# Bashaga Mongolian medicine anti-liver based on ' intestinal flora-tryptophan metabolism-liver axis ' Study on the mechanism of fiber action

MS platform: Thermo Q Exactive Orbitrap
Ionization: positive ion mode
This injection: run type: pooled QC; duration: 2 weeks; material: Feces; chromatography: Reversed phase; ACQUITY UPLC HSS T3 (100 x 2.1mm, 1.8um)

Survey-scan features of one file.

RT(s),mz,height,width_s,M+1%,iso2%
262,469.3316,4.2e5,11,-,-
262,447.2568,3.8e5,7,-,-
262,325.2738,3.7e5,9,-,-
262,387.1827,3.4e5,13,-,-
262,261.2213,3.3e5,11,-,-
262,421.3079,3.2e5,13,-,-
262,213.1487,3.1e5,7,-,-
262,243.1381,2.8e5,9,-,-
262,478.3381,1.9e5,15,-,-
262,115.0757,1.5e5,26,-,-
262,243.2110,1.5e5,11,-,-
264,347.2582,1.2e6,11,22,-
264,355.2955,6.9e5,9,-,-
264,255.2108,4.6e5,13,-,-
264,231.1593,2.6e5,11,-,-
266,482.3303,1.3e6,13,28,-
266,259.0966,7.0e5,9,-,-
266,197.0811,2.0e5,9,-,-
268,387.3581,1.7e6,9,-,-
268,480.3146,5.4e5,11,-,-
268,271.1153,3.1e5,11,-,-
268,272.2584,2.0e5,9,-,-
268,289.2526,1.8e5,9,-,-
268,313.2162,1.4e5,11,-,-
270,473.3266,2.1e6,9,28,-
270,355.2632,1.7e6,13,27,-
270,361.2850,1.4e6,9,-,-
270,379.2957,1.1e6,9,-,-
270,427.3209,9.4e5,9,30,-
270,374.2774,7.3e5,11,-,-
270,258.2429,4.6e5,11,-,-
270,363.2169,3.0e5,13,-,-
270,630.3330,1.8e5,18,-,-
273,446.3107,1.7e5,15,-,-
275,333.2424,5.7e5,11,-,-
275,163.0391,4.3e5,11,-,-
275,123.0797,2.9e5,18,-,-
275,113.0714,1.8e5,29,-,-
275,139.0754,1.6e5,115,-,-
277,242.2843,2.4e6,11,-,-
277,363.2530,1.1e6,9,-,-
277,456.2806,8.4e5,11,-,-
277,269.2112,4.4e5,9,-,-
277,251.2006,3.9e5,11,-,-
277,461.2360,3.7e5,13,-,-
277,314.3054,3.7e5,11,-,-
277,345.2425,3.6e5,11,-,-
277,251.1643,3.5e5,13,-,-
279,345.0872,5.5e5,9,-,-
279,327.2320,1.8e5,15,-,-
282,387.2530,1.9e6,11,27,-
282,378.3116,1.7e6,9,-,-
282,405.2635,1.2e6,11,29,-
282,354.1911,9.7e5,9,-,-
282,165.0912,7.2e5,9,-,-
282,385.3426,7.2e5,11,-,-
282,323.2581,7.0e5,15,20,-
282,288.2898,6.8e5,22,-,-
282,261.1486,4.4e5,9,-,-
282,383.3268,4.4e5,18,-,-
282,460.3274,3.8e5,15,-,-
282,401.2685,3.6e5,11,-,-
282,547.3602,3.5e5,18,-,-
282,369.2423,3.4e5,11,-,-
282,544.3693,3.1e5,15,-,-
282,293.1861,2.9e5,13,-,-
282,526.2861,2.9e5,11,-,-
282,723.3759,2.6e5,13,-,-
282,500.3222,2.5e5,15,-,-
282,130.0654,2.4e5,9,-,-
282,127.1120,2.0e5,9,-,-
282,514.3552,2.0e5,13,-,-
282,415.2842,1.8e5,22,-,-
282,277.1435,1.8e5,18,-,-
282,319.1902,1.7e5,15,-,-
282,549.3769,1.6e5,18,-,-
282,414.3086,1.5e5,42,-,-
282,269.1749,1.5e5,13,-,-
284,482.3303,2.1e6,11,28,-
286,316.2846,1.9e6,9,17,-
286,274.2740,1.0e6,11,-,-
286,423.2744,9.8e5,7,-,-
286,480.3530,8.7e5,13,-,-
286,255.1338,7.3e5,7,-,-
286,296.2585,4.5e5,13,-,-
286,487.3419,3.7e5,18,31,-
286,369.2633,3.4e5,22,-,-
286,382.2224,2.5e5,15,-,-
286,341.2686,2.2e5,11,-,-
288,313.2372,2.0e6,11,18,-
288,445.3045,1.8e6,9,-,-
288,439.3208,1.7e6,13,30,-
288,353.2300,1.7e6,15,22,-
288,309.2788,1.2e6,11,-,-
288,228.1959,9.7e5,11,-,-
288,382.3314,9.0e5,7,-,-
288,475.3420,8.5e5,11,36,-
288,421.3097,4.2e5,18,-,-
288,405.3113,3.2e5,9,-,-
288,367.2820,2.9e5,13,-,-
